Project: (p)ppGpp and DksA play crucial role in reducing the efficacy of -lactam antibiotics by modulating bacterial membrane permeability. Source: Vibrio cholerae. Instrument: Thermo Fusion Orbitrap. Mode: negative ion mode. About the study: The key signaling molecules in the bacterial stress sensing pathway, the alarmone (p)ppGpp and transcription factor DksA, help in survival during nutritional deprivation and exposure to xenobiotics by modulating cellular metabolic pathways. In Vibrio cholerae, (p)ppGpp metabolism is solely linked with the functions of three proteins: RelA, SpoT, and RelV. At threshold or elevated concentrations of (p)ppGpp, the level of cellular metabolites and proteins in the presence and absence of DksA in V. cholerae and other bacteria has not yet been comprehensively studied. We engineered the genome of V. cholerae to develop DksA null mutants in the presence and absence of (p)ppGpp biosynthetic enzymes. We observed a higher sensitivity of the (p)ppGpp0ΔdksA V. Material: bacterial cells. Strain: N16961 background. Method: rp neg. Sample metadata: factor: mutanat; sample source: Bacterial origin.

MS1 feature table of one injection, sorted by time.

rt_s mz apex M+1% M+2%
23 488.8287 4.1e3 - -
23 288.9145 3.9e3 - -
23 345.8935 3.9e3 - -
23 199.8899 3.8e3 - -
23 159.8938 3.8e3 - -
24 115.9205 2.5e4 - -
24 90.9933 1.4e4 - -
24 91.0145 1.4e4 - -
24 136.8617 1.2e4 - -
24 91.2347 5.2e3 - -
24 304.8696 4.8e3 - -
24 265.9508 4.8e3 - -
24 141.0556 4.0e3 - -
24 289.8858 3.8e3 - -
24 138.8914 3.4e3 - -
24 193.9266 3.3e3 - -
26 148.9187 3.7e4 - -
26 226.9093 3.4e4 - -
26 245.8949 3.0e4 - -
26 209.9190 2.6e4 - -
26 348.8593 2.3e4 - -
26 228.9603 2.2e4 - -
26 216.8804 1.3e4 - -
26 101.9408 8.2e3 - -
26 121.9439 7.5e3 - -
26 104.9288 7.0e3 - -
26 90.9944 6.5e3 - -
26 375.8781 6.0e3 - -
26 207.9761 5.9e3 - -
26 213.8831 5.5e3 - -
26 323.8726 5.4e3 - -
26 342.8549 5.3e3 - -
26 196.9439 5.2e3 - -
26 218.8538 5.0e3 - -
26 127.0399 4.9e3 - -
26 326.8468 4.8e3 - -
26 392.8339 4.1e3 - -
26 185.1183 3.9e3 - -
26 289.8904 3.7e3 - -
28 303.9136 3.6e4 - -
28 260.9164 2.6e4 - -
28 309.8565 2.0e4 - -
28 224.9214 1.8e4 - -
28 205.9359 1.5e4 - -
28 335.8913 1.3e4 - -
28 320.8645 1.1e4 - -
28 353.8962 9.9e3 - -
28 143.9353 9.4e3 - -
28 307.8908 9.3e3 - -
28 257.8567 9.1e3 - -
28 256.8934 8.5e3 - -
28 182.9000 8.1e3 - -
28 356.8307 7.5e3 - -
28 197.8078 7.0e3 - -
28 152.9253 7.0e3 - -
28 130.9440 6.9e3 - -
28 209.8338 6.6e3 - -
28 377.8439 6.5e3 - -
28 320.9038 5.4e3 - -
28 340.8597 5.2e3 - -
28 208.9319 5.0e3 - -
28 295.9055 4.8e3 - -
30 252.9164 3.7e4 - -
30 114.9339 3.1e4 - -
30 233.9307 3.0e4 - -
30 229.8743 2.8e4 - -
30 257.9138 2.5e4 - -
30 197.9023 2.3e4 - -
30 265.8511 2.2e4 - -
30 219.8455 2.2e4 - -
30 275.8798 2.1e4 - -
30 135.9019 1.9e4 - -
30 255.8222 1.8e4 - -
30 163.9413 1.7e4 - -
30 221.9469 1.7e4 - -
30 99.9256 1.6e4 - -
30 261.8512 1.5e4 - -
30 221.8425 1.5e4 - -
30 267.8481 1.5e4 - -
30 236.9265 8.7e3 - -
30 277.8769 7.6e3 - -
30 163.8973 7.1e3 - -
30 366.8700 6.3e3 - -
30 190.8883 4.8e3 - -
31 306.9392 3.8e4 - -
31 192.9588 3.6e4 - -
31 217.8656 3.1e4 - -
31 322.8869 2.7e4 - -
31 170.8331 2.7e4 - -
31 227.8944 1.7e4 - -
31 125.8730 1.5e4 - -
31 134.8945 1.3e4 - -
31 231.8714 1.2e4 - -
31 324.8820 1.2e4 - -
31 277.9048 1.1e4 - -
31 292.8965 1.1e4 - -
31 333.8949 9.9e3 - -
31 119.9074 6.0e3 - -
31 302.8991 6.0e3 - -
31 137.8989 5.1e3 - -
